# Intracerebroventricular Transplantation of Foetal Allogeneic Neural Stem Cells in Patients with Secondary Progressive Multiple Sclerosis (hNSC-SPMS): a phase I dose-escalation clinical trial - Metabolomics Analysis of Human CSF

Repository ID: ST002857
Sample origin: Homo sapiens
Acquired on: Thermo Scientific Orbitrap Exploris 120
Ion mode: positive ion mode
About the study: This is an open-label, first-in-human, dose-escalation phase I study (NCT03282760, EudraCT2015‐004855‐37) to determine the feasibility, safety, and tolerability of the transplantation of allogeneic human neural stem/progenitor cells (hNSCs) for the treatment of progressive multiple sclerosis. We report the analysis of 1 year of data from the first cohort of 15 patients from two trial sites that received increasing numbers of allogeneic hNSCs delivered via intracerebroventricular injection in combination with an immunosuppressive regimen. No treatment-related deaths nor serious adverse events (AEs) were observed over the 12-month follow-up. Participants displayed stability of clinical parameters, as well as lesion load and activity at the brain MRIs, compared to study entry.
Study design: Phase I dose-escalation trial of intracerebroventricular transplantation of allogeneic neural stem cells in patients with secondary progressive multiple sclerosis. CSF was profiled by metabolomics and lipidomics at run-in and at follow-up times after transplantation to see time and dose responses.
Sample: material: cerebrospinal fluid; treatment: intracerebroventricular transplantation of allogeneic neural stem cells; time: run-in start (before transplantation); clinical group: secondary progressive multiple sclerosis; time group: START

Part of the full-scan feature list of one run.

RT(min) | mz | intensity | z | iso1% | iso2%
0.02 | 68.993 | 3.8e5 | - | - | -
0.03 | 138.480 | 1.7e5 | - | - | -
0.03 | 77.500 | 5.3e4 | - | - | -
0.04 | 86.506 | 6.0e4 | - | - | -
0.04 | 86.006 | 8.6e4 | - | - | -
0.04 | 89.011 | 5.4e4 | - | - | -
0.05 | 112.528 | 4.3e5 | - | - | -
0.05 | 140.962 | 1.1e5 | - | - | -
0.05 | 296.038 | 7.9e4 | 2 | 46 | -
0.05 | 152.995 | 7.8e4 | - | - | -
0.05 | 200.996 | 6.2e4 | - | - | -
0.05 | 172.006 | 6.1e4 | - | - | -
0.05 | 88.509 | 8.5e5 | - | - | -
0.05 | 448.291 | 2.1e5 | - | - | -
0.05 | 112.967 | 9.6e4 | - | - | -
0.05 | 239.995 | 5.2e4 | - | - | -
0.05 | 247.943 | 5.1e4 | - | - | -
0.05 | 300.055 | 4.9e4 | - | - | -
0.06 | 110.522 | 5.0e5 | - | - | -
0.06 | 287.889 | 4.9e5 | 1 | 5 | 7
0.06 | 89.008 | 3.2e5 | - | - | -
0.06 | 90.007 | 2.8e5 | - | - | -
0.06 | 180.990 | 2.6e5 | - | - | -
0.06 | 108.015 | 1.6e5 | - | - | -
0.06 | 259.894 | 1.3e5 | - | - | -
0.06 | 90.005 | 1.3e5 | - | - | -
0.06 | 201.991 | 1.1e5 | - | - | -
0.06 | 77.001 | 8.5e4 | - | - | -
0.06 | 170.488 | 8.2e4 | - | - | -
0.06 | 119.029 | 7.9e4 | - | - | -
0.06 | 138.980 | 6.4e4 | - | - | -
0.06 | 285.893 | 6.0e4 | - | - | -
0.06 | 101.020 | 5.4e4 | - | - | -
0.06 | 160.970 | 5.2e4 | - | - | -
0.06 | 118.528 | 7.9e5 | - | - | -
0.06 | 68.993 | 5.4e5 | - | - | -
0.06 | 99.013 | 5.3e5 | - | - | -
0.06 | 154.967 | 2.3e5 | - | - | -
0.06 | 167.999 | 2.3e5 | - | - | -
0.06 | 111.969 | 2.3e5 | - | - | -
0.06 | 305.899 | 1.3e5 | - | - | -
0.06 | 328.915 | 1.2e5 | - | - | -
0.06 | 116.524 | 1.0e5 | - | - | -
0.06 | 200.000 | 9.9e4 | - | - | -
0.06 | 508.189 | 9.0e4 | - | - | -
0.06 | 181.988 | 8.7e4 | - | - | -
0.06 | 456.168 | 7.1e4 | - | - | -
0.06 | 259.029 | 5.6e4 | - | - | -
0.07 | 131.974 | 9.3e5 | - | - | -
0.07 | 195.993 | 3.2e5 | - | - | -
0.07 | 126.972 | 3.2e5 | - | - | -
0.07 | 109.023 | 3.0e5 | - | - | -
0.07 | 139.963 | 2.7e5 | - | - | -
0.07 | 160.964 | 1.7e5 | - | - | -
0.07 | 105.520 | 1.6e5 | - | - | -
0.07 | 157.974 | 1.1e5 | - | - | -
0.07 | 582.208 | 1.0e5 | 1 | 52 | -
0.07 | 142.959 | 1.0e5 | - | - | -
0.07 | 181.996 | 7.8e4 | - | - | -
0.07 | 110.519 | 7.8e4 | - | - | -
0.07 | 178.975 | 7.7e4 | - | - | -
0.07 | 333.047 | 6.8e4 | - | - | -
0.07 | 129.979 | 5.4e4 | - | - | -
0.08 | 143.959 | 1.1e5 | - | - | -
0.08 | 119.029 | 8.6e4 | - | - | -
0.08 | 155.975 | 8.0e4 | - | - | -
0.08 | 318.887 | 6.1e4 | - | - | -
0.08 | 172.956 | 3.3e5 | - | - | -
0.08 | 107.020 | 1.5e5 | - | - | -
0.08 | 235.960 | 6.9e4 | - | - | -
0.08 | 234.132 | 6.0e4 | - | - | -
0.08 | 331.916 | 5.8e4 | - | - | -
0.08 | 102.128 | 2.2e5 | - | - | -
0.08 | 178.991 | 1.0e5 | - | - | -
0.08 | 449.294 | 5.6e4 | - | - | -
0.08 | 656.227 | 5.3e4 | 1 | 56 | -
0.12 | 98.016 | 4.9e4 | - | - | -
0.18 | 101.012 | 7.3e4 | - | - | -
0.20 | 112.520 | 6.0e4 | - | - | -
0.21 | 392.091 | 4.9e4 | - | - | -
0.23 | 119.086 | 4.3e5 | - | - | -
0.27 | 112.520 | 6.0e4 | - | - | -
0.30 | 101.012 | 7.5e4 | - | - | -
0.31 | 99.014 | 3.3e5 | - | - | -
0.33 | 110.522 | 7.7e4 | - | - | -
0.33 | 112.520 | 5.8e4 | - | - | -
0.36 | 100.513 | 6.2e4 | - | - | -
0.37 | 101.012 | 6.1e4 | - | - | -
0.37 | 90.055 | 6.8e4 | - | - | -
0.38 | 110.522 | 9.1e4 | - | - | -
0.39 | 99.014 | 3.0e5 | - | - | -
0.39 | 112.018 | 5.1e5 | - | - | -
0.40 | 373.104 | 5.0e4 | - | - | -
0.42 | 101.012 | 7.7e4 | - | - | -
0.42 | 99.014 | 2.5e5 | - | - | -
0.44 | 99.014 | 2.7e5 | - | - | -
0.44 | 110.522 | 9.2e4 | - | - | -
0.46 | 99.014 | 2.5e5 | - | - | -
0.52 | 292.376 | 2.9e5 | - | - | -
0.52 | 128.951 | 8.7e4 | - | - | -
0.52 | 283.370 | 6.9e4 | - | - | -
0.52 | 258.887 | 6.8e4 | - | - | -
0.52 | 265.886 | 6.0e4 | - | - | -
0.52 | 261.891 | 5.1e4 | - | - | -
0.52 | 176.972 | 7.9e5 | - | - | -
0.52 | 130.967 | 4.7e5 | - | - | -
0.52 | 199.988 | 4.1e5 | - | - | -
0.52 | 149.956 | 3.4e5 | - | - | -
0.52 | 303.884 | 2.7e5 | - | - | -
0.52 | 114.972 | 2.7e5 | - | - | -
0.52 | 156.966 | 2.5e5 | - | - | -
0.52 | 275.889 | 2.0e5 | - | - | -
0.52 | 266.884 | 1.6e5 | - | - | -
0.52 | 255.376 | 1.4e5 | - | - | -
0.52 | 204.967 | 1.4e5 | - | - | -
0.52 | 291.378 | 7.2e4 | - | - | -
0.52 | 264.381 | 6.4e4 | - | - | -
0.52 | 259.402 | 6.1e4 | - | - | -
0.52 | 163.940 | 5.0e4 | - | - | -
0.53 | 171.993 | 5.7e5 | - | - | -
0.53 | 148.977 | 4.5e5 | - | - | -
0.53 | 101.012 | 6.0e4 | - | - | -
0.53 | 174.977 | 4.9e4 | - | - | -
0.53 | 236.939 | 8.6e4 | - | - | -
0.54 | 112.520 | 6.1e4 | - | - | -
0.55 | 159.962 | 8.9e4 | - | - | -
0.55 | 101.012 | 5.9e4 | - | - | -
0.56 | 99.014 | 2.4e5 | - | - | -
0.56 | 177.967 | 5.1e4 | - | - | -
0.57 | 485.812 | 7.9e4 | - | - | -
0.57 | 99.014 | 2.1e5 | - | - | -
0.57 | 101.012 | 5.1e4 | - | - | -
0.58 | 129.019 | 3.4e5 | - | - | -
0.58 | 90.028 | 1.3e5 | - | - | -
0.59 | 82.022 | 2.9e5 | - | - | -
0.59 | 119.014 | 2.8e5 | - | - | -
0.59 | 99.034 | 2.6e5 | - | - | -
0.59 | 98.035 | 2.1e5 | - | - | -
0.59 | 91.024 | 1.9e5 | - | - | -
0.59 | 281.062 | 1.8e5 | - | - | -
0.59 | 318.071 | 1.1e5 | - | - | -
0.59 | 124.041 | 7.2e5 | - | - | -
0.59 | 103.053 | 7.2e5 | - | - | -
0.59 | 224.990 | 7.1e5 | 1 | 12 | 23
0.59 | 280.063 | 5.9e5 | - | - | -
0.59 | 110.542 | 5.3e5 | - | - | -
0.59 | 423.955 | 4.5e5 | - | - | -
0.59 | 216.951 | 4.3e5 | - | - | -
0.59 | 255.939 | 3.6e5 | - | - | -
0.59 | 97.053 | 3.3e5 | - | - | -
0.59 | 104.542 | 2.9e5 | - | - | -
0.59 | 103.548 | 2.8e5 | - | - | -
0.59 | 234.961 | 2.4e5 | - | - | -
0.59 | 233.618 | 2.4e5 | - | - | -
0.59 | 424.956 | 2.2e5 | - | - | -
0.59 | 280.993 | 1.9e5 | - | - | -
0.59 | 227.945 | 1.8e5 | - | - | -
0.59 | 401.940 | 1.7e5 | - | - | -
0.59 | 92.540 | 1.7e5 | - | - | -
0.59 | 161.030 | 1.7e5 | - | - | -
0.59 | 250.961 | 1.6e5 | - | - | -
0.59 | 127.003 | 1.6e5 | - | - | -
0.59 | 402.936 | 1.6e5 | - | - | -
0.59 | 103.561 | 1.5e5 | - | - | -
0.59 | 284.580 | 1.5e5 | 2 | 57 | -
0.59 | 287.959 | 1.4e5 | - | - | -
0.59 | 144.992 | 1.4e5 | - | - | -
0.59 | 97.534 | 1.4e5 | - | - | -
0.59 | 198.940 | 1.3e5 | - | - | -
0.59 | 283.026 | 1.3e5 | - | - | -
0.59 | 70.514 | 1.3e5 | - | - | -
0.59 | 398.906 | 1.3e5 | - | - | -
0.59 | 471.208 | 1.1e5 | - | - | -
0.59 | 206.649 | 1.1e5 | - | - | -
0.59 | 113.532 | 1.0e5 | - | - | -
0.59 | 72.530 | 8.7e4 | - | - | -
0.59 | 368.156 | 8.1e4 | - | - | -
0.59 | 250.612 | 8.0e4 | - | - | -
0.59 | 189.047 | 5.6e4 | - | - | -
0.60 | 257.977 | 9.3e5 | - | - | -
0.60 | 103.552 | 7.8e5 | - | - | -
0.60 | 71.531 | 5.8e5 | - | - | -
0.60 | 284.021 | 5.4e5 | 1 | 21 | 37
0.60 | 82.039 | 4.9e5 | - | - | -
0.60 | 200.973 | 4.8e5 | - | - | -
0.60 | 88.023 | 4.5e5 | - | - | -
0.60 | 218.157 | 4.3e5 | 2 | 24 | -
0.60 | 84.960 | 4.2e5 | - | - | -
0.60 | 147.025 | 3.9e5 | - | - | -
0.60 | 93.039 | 3.5e5 | - | - | -
0.60 | 103.543 | 3.3e5 | - | - | -
0.60 | 84.034 | 2.9e5 | - | - | -
0.60 | 245.995 | 2.7e5 | - | - | -
0.60 | 128.520 | 2.4e5 | - | - | -
0.60 | 107.040 | 2.2e5 | - | - | -
0.60 | 140.526 | 2.1e5 | - | - | -
0.60 | 259.975 | 2.1e5 | - | - | -
0.60 | 260.010 | 2.1e5 | - | - | -
0.60 | 136.008 | 2.1e5 | - | - | -
0.60 | 97.055 | 2.0e5 | - | - | -
